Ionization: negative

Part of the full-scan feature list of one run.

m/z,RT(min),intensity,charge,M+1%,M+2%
662.521,18.33,1.1e1,-,-,-
261.827,18.37,1.4e1,-,-,-
257.829,18.37,1.3e1,-,-,-
518.609,18.38,1.6e1,-,-,-
222.829,18.38,7.1e0,-,-,-
218.835,18.40,1.7e1,-,-,-
365.723,18.40,1.4e1,-,-,-
433.655,18.40,1.3e1,-,-,-
713.538,18.40,1.0e1,-,-,-
508.629,18.40,9.1e0,-,-,-
525.717,18.40,8.4e0,-,-,-
509.630,18.42,1.2e1,-,-,-
220.832,18.43,1.5e1,-,-,-
402.717,18.43,1.3e1,-,-,-
426.756,18.43,9.4e0,-,-,-
217.871,18.43,8.8e0,-,-,-
190.926,18.45,1.5e1,-,-,-
391.825,18.47,1.5e1,-,-,-
262.863,18.47,1.4e1,-,-,-
605.649,18.48,1.3e1,-,-,-
212.831,18.48,1.0e1,-,-,-
527.693,18.52,1.5e1,-,-,-
636.553,18.52,8.1e0,-,-,-
148.900,18.55,1.5e1,-,-,-
217.862,18.55,9.1e0,-,-,-
360.722,18.57,1.5e1,-,-,-
484.672,18.57,9.0e0,-,-,-
662.538,18.57,5.1e0,-,-,-
359.707,18.59,1.4e1,-,-,-
183.017,18.59,9.1e0,-,-,-
516.616,18.60,1.0e1,-,-,-
188.889,18.60,9.6e0,-,-,-
233.820,18.60,7.1e0,-,-,-
115.921,18.60,5.6e0,-,-,-
420.786,18.62,1.4e1,-,-,-
102.950,18.64,1.6e1,-,-,-
527.667,18.64,1.0e1,-,-,-
433.682,18.64,7.1e0,-,-,-
392.827,18.65,1.6e1,-,-,-
215.827,18.65,9.1e0,-,-,-
243.816,18.65,9.1e0,-,-,-
484.696,18.67,8.1e0,-,-,-
381.794,18.67,5.1e0,-,-,-
361.725,18.71,1.5e1,-,-,-
145.900,18.71,1.4e1,-,-,-
444.677,18.71,1.1e1,-,-,-
148.901,18.71,9.1e0,-,-,-
270.868,18.71,7.1e0,-,-,-
445.684,18.72,1.2e1,-,-,-
263.817,18.72,9.2e0,-,-,-
606.670,18.72,5.1e0,-,-,-
506.620,18.76,6.1e0,-,-,-
103.921,18.77,1.0e1,-,-,-
506.598,18.77,5.1e0,-,-,-
187.888,18.79,8.5e0,-,-,-
144.894,18.81,1.4e1,-,-,-
216.833,18.82,1.3e1,-,-,-
116.929,18.82,5.1e0,-,-,-
298.789,18.84,1.5e1,-,-,-
521.713,18.84,1.2e1,-,-,-
396.844,18.84,1.1e1,-,-,-
238.871,18.84,6.1e0,-,-,-
190.931,18.86,1.1e1,-,-,-
451.698,18.86,9.1e0,-,-,-
260.824,18.86,9.1e0,-,-,-
394.849,18.88,1.4e1,-,-,-
190.889,18.88,1.3e1,-,-,-
262.826,18.88,6.5e0,-,-,-
299.786,18.89,1.6e1,-,-,-
333.760,18.89,5.1e0,-,-,-
615.678,18.93,5.6e0,-,-,-
217.831,18.94,1.4e1,-,-,-
262.821,18.94,1.4e1,-,-,-
145.897,18.94,1.0e1,-,-,-
220.832,18.96,1.2e1,-,-,-
750.508,18.96,5.1e0,-,-,-
512.604,18.96,5.1e0,-,-,-
231.814,18.98,9.1e0,-,-,-
116.929,18.98,5.1e0,-,-,-
146.937,18.99,1.6e1,-,-,-
216.830,18.99,1.1e1,-,-,-
184.893,19.01,8.9e0,-,-,-
628.662,19.01,6.1e0,-,-,-
236.869,19.03,7.1e0,-,-,-
535.729,19.03,6.1e0,-,-,-
667.579,19.03,5.1e0,-,-,-
452.666,19.05,9.2e0,-,-,-
187.891,19.05,8.1e0,-,-,-
235.919,19.05,4.1e0,-,-,-
481.693,19.06,8.1e0,-,-,-
714.560,19.06,6.1e0,-,-,-
356.726,19.06,4.1e0,-,-,-
436.686,19.08,6.1e0,-,-,-
103.919,19.08,6.1e0,-,-,-
515.609,19.10,4.1e0,-,-,-
187.884,19.13,1.2e1,-,-,-
527.595,19.13,5.1e0,-,-,-
188.877,19.13,4.1e0,-,-,-
381.818,19.13,3.7e0,-,-,-
419.698,19.15,6.1e0,-,-,-
